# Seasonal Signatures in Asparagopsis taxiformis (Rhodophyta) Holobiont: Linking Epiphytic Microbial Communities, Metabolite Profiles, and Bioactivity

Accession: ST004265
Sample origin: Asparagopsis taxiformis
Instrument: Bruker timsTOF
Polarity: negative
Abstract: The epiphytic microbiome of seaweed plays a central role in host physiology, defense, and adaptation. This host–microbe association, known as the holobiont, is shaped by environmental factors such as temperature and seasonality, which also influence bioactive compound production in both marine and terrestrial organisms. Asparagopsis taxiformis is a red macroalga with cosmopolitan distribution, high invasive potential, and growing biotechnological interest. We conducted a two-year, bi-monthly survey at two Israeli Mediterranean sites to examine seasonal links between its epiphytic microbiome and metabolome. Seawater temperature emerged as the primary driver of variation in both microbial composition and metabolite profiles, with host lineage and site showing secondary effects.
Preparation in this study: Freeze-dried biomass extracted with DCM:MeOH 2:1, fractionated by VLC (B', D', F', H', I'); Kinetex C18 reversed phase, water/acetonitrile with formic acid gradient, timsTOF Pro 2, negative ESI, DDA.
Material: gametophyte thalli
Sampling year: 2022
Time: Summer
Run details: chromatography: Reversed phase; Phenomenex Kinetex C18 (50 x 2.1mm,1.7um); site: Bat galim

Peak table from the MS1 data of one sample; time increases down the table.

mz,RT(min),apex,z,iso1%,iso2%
291.0078,0.46,3.5e3,-,-,-
116.9727,0.46,3.0e3,-,-,-
206.9109,0.49,3.9e3,-,-,-
113.0228,0.49,3.3e3,-,-,-
185.0088,0.52,3.9e3,-,-,-
392.6959,0.52,3.7e3,-,-,-
193.0723,0.52,3.6e3,-,-,-
365.0324,0.52,3.6e3,-,-,-
372.8235,0.52,3.5e3,-,-,-
162.9022,0.52,3.4e3,-,-,-
340.8155,0.52,3.4e3,-,-,-
390.6978,0.55,3.9e3,-,-,-
181.0099,0.55,3.8e3,-,-,-
358.9043,0.55,3.8e3,-,-,-
350.7350,0.55,3.7e3,-,-,-
304.9323,0.55,3.6e3,-,-,-
224.8166,0.55,3.5e3,-,-,-
400.9149,0.55,3.4e3,-,-,-
241.8811,0.55,3.1e3,-,-,-
239.8834,0.55,2.7e3,-,-,-
396.8958,0.58,4.0e3,-,-,-
278.8995,0.58,3.8e3,-,-,-
394.8982,0.58,3.8e3,-,-,-
246.9814,0.58,3.7e3,-,-,-
322.9676,0.58,3.6e3,-,-,-
214.8029,0.58,3.5e3,-,-,-
360.9021,0.58,3.5e3,-,-,-
198.8402,0.58,3.2e3,-,-,-
352.8875,0.58,3.1e3,-,-,-
354.8854,0.58,2.8e3,-,-,-
131.0026,0.58,1.9e3,-,-,-
414.9853,0.58,1.9e3,-,-,-
242.9807,0.58,1.8e3,-,-,-
343.0379,0.58,1.6e3,-,-,-
317.0049,0.61,3.9e3,-,-,-
240.9647,0.61,3.6e3,-,-,-
188.9719,0.61,2.3e3,-,-,-
188.0116,0.61,1.8e3,-,-,-
158.9978,0.64,3.2e3,-,-,-
344.9997,0.64,2.4e3,-,-,-
318.9667,0.66,2.2e3,-,-,-
296.6879,0.71,1.9e3,-,-,-
298.9411,0.73,3.6e3,-,-,-
300.9398,0.73,3.3e3,-,-,-
348.8314,0.76,1.7e3,-,-,-
346.9276,0.84,2.6e3,-,-,-
216.8917,0.84,1.8e3,-,-,-
439.6479,0.92,2.2e3,-,-,-
436.6496,0.94,3.6e3,-,-,-
254.8179,1.00,2.0e3,-,-,-
298.9016,1.17,1.3e3,-,-,-
337.7406,1.26,3.4e3,-,-,-
227.8308,1.31,1.4e3,-,-,-
176.9367,1.35,1.7e3,-,-,-
190.9190,1.40,1.6e3,-,-,-
200.8736,1.45,1.5e3,-,-,-
298.9022,1.48,1.5e3,-,-,-
112.9856,1.50,1.2e3,-,-,-
256.8912,1.64,2.3e3,-,-,-
446.6408,1.64,1.3e3,-,-,-
366.7932,1.74,1.1e3,-,-,-
156.9434,1.78,1.7e3,-,-,-
116.9508,1.85,1.3e3,-,-,-
298.9019,1.85,1.1e3,-,-,-
531.6302,1.97,3.2e3,-,-,-
322.8626,1.98,1.6e3,-,-,-
448.6468,2.06,1.6e3,-,-,-
404.7250,2.16,2.6e3,-,-,-
446.6402,2.16,1.2e3,-,-,-
444.6436,2.36,2.7e3,-,-,-
446.6412,2.45,1.3e3,-,-,-
322.8627,2.51,1.2e3,-,-,-
426.6940,2.60,2.9e3,-,-,-
254.8179,2.60,1.8e3,-,-,-
112.9858,2.60,1.6e3,-,-,-
328.8800,2.62,1.3e3,-,-,-
332.8173,2.66,1.3e3,-,-,-
227.8307,2.67,1.3e3,-,-,-
176.9363,2.84,2.4e3,-,-,-
316.7919,2.86,1.4e3,-,-,-
166.8977,2.89,3.5e3,-,-,-
271.8445,2.93,3.3e3,-,-,-
332.8176,2.93,1.2e3,-,-,-
446.6407,2.93,1.2e3,-,-,-
227.8309,2.98,1.7e3,-,-,-
112.9858,3.21,1.6e3,-,-,-
244.9321,3.22,3.5e3,-,-,-
428.8274,3.58,1.1e3,-,-,-
256.8915,3.67,1.6e3,-,-,-
306.8980,3.69,1.7e3,-,-,-
141.0172,3.74,4.1e3,-,-,-
262.9080,3.76,1.8e3,-,-,-
280.8747,3.77,1.2e3,-,-,-
288.8878,3.79,3.4e3,-,-,-
264.9262,3.79,2.0e3,-,-,-
360.7371,3.81,2.7e3,-,-,-
235.9057,3.81,1.9e3,-,-,-
100.9859,3.82,2.1e3,-,-,-
322.8639,3.82,1.6e3,-,-,-
358.7389,3.84,2.7e3,-,-,-
346.8477,3.86,1.6e3,-,-,-
308.8846,3.93,1.5e3,-,-,-
144.9757,3.96,1.5e3,-,-,-
194.9061,3.98,1.9e3,-,-,-
372.8233,4.00,4.0e3,-,-,-
394.8518,4.01,3.8e3,-,-,-
388.8357,4.03,1.7e3,-,-,-
350.8712,4.05,1.3e3,-,-,-
156.9434,4.10,2.5e3,-,-,-
144.9756,4.10,1.5e3,-,-,-
312.9149,4.15,2.2e3,-,-,-
434.8444,4.15,1.9e3,-,-,-
116.9508,4.18,2.1e3,-,-,-
440.8610,4.18,1.3e3,-,-,-
386.8547,4.20,1.2e3,-,-,-
194.9062,4.24,1.5e3,-,-,-
378.7649,4.25,1.7e3,-,-,-
380.7635,4.27,1.8e3,-,-,-
131.0618,4.27,1.7e3,-,-,-
400.8686,4.29,2.7e3,-,-,-
420.1877,4.29,2.7e3,-,-,-
204.9724,4.30,4.1e3,-,-,-
162.9603,4.32,1.8e3,-,-,-
244.9061,4.32,1.3e3,-,-,-
360.8128,4.36,1.9e3,-,-,-
500.8160,4.36,1.4e3,-,-,-
362.8109,4.37,3.4e3,-,-,-
364.8084,4.37,2.6e3,-,-,-
310.8785,4.39,1.4e3,-,-,-
347.1255,4.43,1.5e3,-,-,-
404.7623,4.50,1.5e3,-,-,-
447.1411,4.50,1.4e3,-,-,-
408.7579,4.51,3.3e3,-,-,-
406.7600,4.53,3.0e3,-,-,-
417.7250,4.59,1.4e3,-,-,-
180.8275,4.63,1.4e3,-,-,-
500.8164,4.63,1.0e3,-,-,-
304.9326,4.65,3.0e3,-,-,-
312.8235,4.67,1.5e3,-,-,-
452.7488,4.77,2.9e3,-,-,-
382.8431,4.79,3.8e3,-,-,-
384.8409,4.79,3.8e3,-,-,-
456.7445,4.79,2.1e3,-,-,-
253.1451,4.83,1.5e3,-,-,-
157.1236,4.85,1.7e3,-,-,-
209.1549,4.87,2.1e3,-,-,-
449.1213,4.91,2.9e3,-,-,-
162.9804,4.91,1.9e3,-,-,-
433.1258,4.94,3.0e3,-,-,-
366.7788,4.96,2.5e3,-,-,-
312.8231,4.96,1.5e3,-,-,-
828.4558,4.99,3.3e3,-,-,-
452.7194,4.99,2.0e3,-,-,-
372.7723,4.99,1.7e3,-,-,-
209.0396,4.99,1.7e3,-,-,-
347.1249,4.99,1.2e3,-,-,-
454.7156,5.01,2.8e3,-,-,-
393.1670,5.04,1.6e3,-,-,-
182.9894,5.09,1.8e3,-,-,-
138.0563,5.11,3.0e3,-,-,-
407.1204,5.11,2.1e3,-,-,-
431.1101,5.11,1.7e3,-,-,-
353.1129,5.13,3.0e3,-,-,-
526.6993,5.13,2.9e3,-,-,-
461.1569,5.13,2.3e3,-,-,-
524.7022,5.13,2.3e3,-,-,-
528.6980,5.13,2.2e3,-,-,-
385.1382,5.13,2.0e3,-,-,-
473.0921,5.13,2.0e3,-,-,-
294.0623,5.13,2.0e3,-,-,-
299.0449,5.13,1.7e3,-,-,-
168.0668,5.15,1.8e3,-,-,-
313.1194,5.15,1.4e3,-,-,-
361.1415,5.15,1.2e3,-,-,-
164.0356,5.17,1.6e3,-,-,-
200.0566,5.19,3.8e3,-,-,-
158.9492,5.19,2.6e3,-,-,-
371.9079,5.19,2.0e3,-,-,-
375.9051,5.19,1.8e3,-,-,-
415.1150,5.21,2.6e3,-,-,-
572.5848,5.23,1.8e3,-,-,-
574.5825,5.23,1.7e3,-,-,-
447.1416,5.23,1.5e3,-,-,-
413.1001,5.25,1.5e3,-,-,-
326.7252,5.25,1.2e3,-,-,-
204.9136,5.26,1.8e3,-,-,-
117.9286,5.26,1.5e3,-,-,-
393.1123,5.28,4.0e3,-,-,-
261.0600,5.28,2.7e3,-,-,-
328.7234,5.28,1.5e3,-,-,-
502.5779,5.30,2.4e3,-,-,-
504.5767,5.30,2.2e3,-,-,-
421.8942,5.31,2.4e3,-,-,-
429.1312,5.31,1.5e3,-,-,-
359.1256,5.33,4.1e3,-,-,-
315.1355,5.33,3.5e3,-,-,-
419.8953,5.33,2.6e3,-,-,-
463.1363,5.33,1.9e3,-,-,-
210.0776,5.35,2.5e3,-,-,-
452.6405,5.37,2.9e3,-,-,-
